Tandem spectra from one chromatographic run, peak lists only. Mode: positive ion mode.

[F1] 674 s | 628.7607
strong [>33%]: 628.7574
medium [8-33%]: 626.7597 627.0923
weak [<8%]: 342.2183 380.2400 389.2542 438.2826 447.2884 467.3092 505.3308 621.4269 625.3871

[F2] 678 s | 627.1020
strong [>33%]: 624.0349
medium [8-33%]: 542.0117 625.0359
weak [<8%]: 380.2475 395.9738 438.2890 475.2971 478.9839 560.0165 623.0309 624.3799 625.3097 627.0934

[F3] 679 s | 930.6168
strong [>33%]: 930.6158
weak [<8%]: 87.0438 99.0797 117.0888 157.1227 200.1203 417.2440 475.2852 533.3303 563.3631 591.3679 592.3729 649.4161 707.4257 765.4485 765.5076 766.4913 823.5365 881.5925 928.1398 928.6450

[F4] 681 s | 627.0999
strong [>33%]: 624.0347
medium [8-33%]: 542.0113 623.0319 624.3787 625.0356
weak [<8%]: 505.3364 612.7374 625.3824 625.5015

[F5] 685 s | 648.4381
strong [>33%]: 337.1052 648.4425
medium [8-33%]: 338.1083

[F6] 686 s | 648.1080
strong [>33%]: 337.1052 648.1060
medium [8-33%]: 338.1084
weak [<8%]: 380.2481 447.2892 496.3294 645.4979 646.4243

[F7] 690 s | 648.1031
strong [>33%]: 337.1048 648.1038
weak [<8%]: 338.1120 371.2392 380.2414 380.7521 389.2466 409.2687 438.2842 452.2904 467.3152 475.2845 505.3362 563.3768 621.4144 632.0934 632.4270 646.0922 646.4290

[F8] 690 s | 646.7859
strong [>33%]: 337.1077
medium [8-33%]: 380.2422 389.2542 438.2938 438.7944 447.2893 467.3051 496.3338 505.3318 525.8531 563.3722 621.4135 632.0949

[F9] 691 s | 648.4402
strong [>33%]: 337.1038 648.4382
weak [<8%]: 338.1124 371.2449 380.2390 389.2544 409.2611 438.7933 447.2881 467.3040 496.3313 505.3312 533.3293 563.3776 621.4127 632.0844 646.1004 646.4290 646.7563

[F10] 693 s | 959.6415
strong [>33%]: 959.6398
medium [8-33%]: 957.6578
weak [<8%]: 115.0757 117.0888 157.1228 206.1354 258.1634 359.2032 417.2467 475.2895 533.3257 591.3746 649.4096 679.4594 707.4504 708.4572 939.6306 957.1630

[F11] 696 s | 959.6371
strong [>33%]: 959.6398
weak [<8%]: 417.2501 475.2839 957.6740

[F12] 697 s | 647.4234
strong [>33%]: 337.1028 647.4228
medium [8-33%]: 338.1033 467.3037
weak [<8%]: 117.0926 351.2205 621.4154

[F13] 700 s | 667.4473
strong [>33%]: 667.4478
weak [<8%]: 380.2411 496.3372

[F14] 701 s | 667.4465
strong [>33%]: 667.4443
weak [<8%]: 233.1744 283.2628 337.1030 394.2451 447.2863 452.2891 510.3373 563.3792 651.7877 665.5262 665.7764

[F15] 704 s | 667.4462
strong [>33%]: 667.4480
weak [<8%]: 87.0460 337.1053 342.2193 389.2567 394.2451 400.2633 409.2570 423.2593 423.7672 438.2941 447.2924 475.2836 533.3348 539.3364 563.3809 621.4078 649.4172 651.4375 651.7708 652.1024 665.4550 665.5395

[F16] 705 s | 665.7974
strong [>33%]: 117.0887 313.1963 371.2385 380.2574 394.2450 409.2682 409.7690 417.2433 423.7737 438.2908 447.2979 452.2841 481.3067 496.3358 510.3257 533.3234 563.3737 621.4141 632.7527 649.4123 651.4326 651.7608 652.4331 663.4882

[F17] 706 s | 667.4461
strong [>33%]: 667.4492
weak [<8%]: 117.0897 313.2014 380.7504 394.2399 417.2389 438.2888 438.7995 447.2890 452.2877 467.3091 475.2875 481.8113 496.3279 505.3384 510.8165 525.3559 525.8494 553.3626 554.3705 563.3790 591.3723 621.4266 651.4349 651.7499 665.4120 665.4412 665.5385

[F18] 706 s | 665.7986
strong [>33%]: 87.0450 136.0634 186.1259 291.2306 409.2575 438.2825 438.7881 447.2928 475.2834 496.3144 505.3348 510.8296 525.3500 651.4236 651.7734 652.0955 663.4640 665.7920

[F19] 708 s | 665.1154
strong [>33%]: 87.0429 117.0926 136.0622 247.2107 337.1065 380.2454 389.2472 409.2748 423.2627 495.2646 505.3395 525.3464 563.3753 607.3936 621.4262 651.4109 651.4463 651.7723 662.4594

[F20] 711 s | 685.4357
strong [>33%]: 685.4357
weak [<8%]: 496.2639

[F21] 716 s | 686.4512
strong [>33%]: 686.4501
weak [<8%]: 87.0439 394.2469 417.2386 481.3066 510.3228 563.3725 670.7833 671.1046

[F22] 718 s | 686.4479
strong [>33%]: 686.4496
weak [<8%]: 423.2655 481.3085 510.3299 559.5142 670.7914 671.4485

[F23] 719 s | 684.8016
strong [>33%]: 157.1247 200.1207 417.2425 423.2601 452.2854 481.3158 505.3358 510.3325 539.3506 559.5186 670.7742 671.1165 671.4374

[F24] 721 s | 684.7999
strong [>33%]: 175.1314 409.2711 525.3474 559.5172 649.4143 670.7812 671.1142 671.4447 671.7840

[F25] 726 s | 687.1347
strong [>33%]: 687.1353
medium [8-33%]: 685.4341
weak [<8%]: 117.0932 186.1224 380.2463 389.2546 409.2691 438.2872 447.2946 467.8067 496.3350 496.8261 554.3715 671.1224 679.4646

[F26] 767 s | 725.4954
strong [>33%]: 148.9962 725.4972
medium [8-33%]: 467.3102 575.5010 597.4824 598.4879 685.4376 722.4704 723.4894 723.6034
weak [<8%]: 117.0882 686.4660 709.7932

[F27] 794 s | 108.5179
strong [>33%]: 97.0096 99.9472
medium [8-33%]: 57.9380 72.9381 87.0048 88.0047 90.9480 96.0107 100.9472 101.9474 106.0164

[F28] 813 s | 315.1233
strong [>33%]: 105.0348 149.0596
medium [8-33%]: 150.0604 192.9098
weak [<8%]: 106.0378 202.8968 210.9263 248.9036 266.9156

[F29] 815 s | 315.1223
strong [>33%]: 105.0350 149.0601
medium [8-33%]: 150.0625
weak [<8%]: 174.9014 210.9204 226.8907

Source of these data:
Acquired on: maXis
Run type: blank
Method: no injection blank
Title: GFOP - Food - Plate2 fruit vegetable
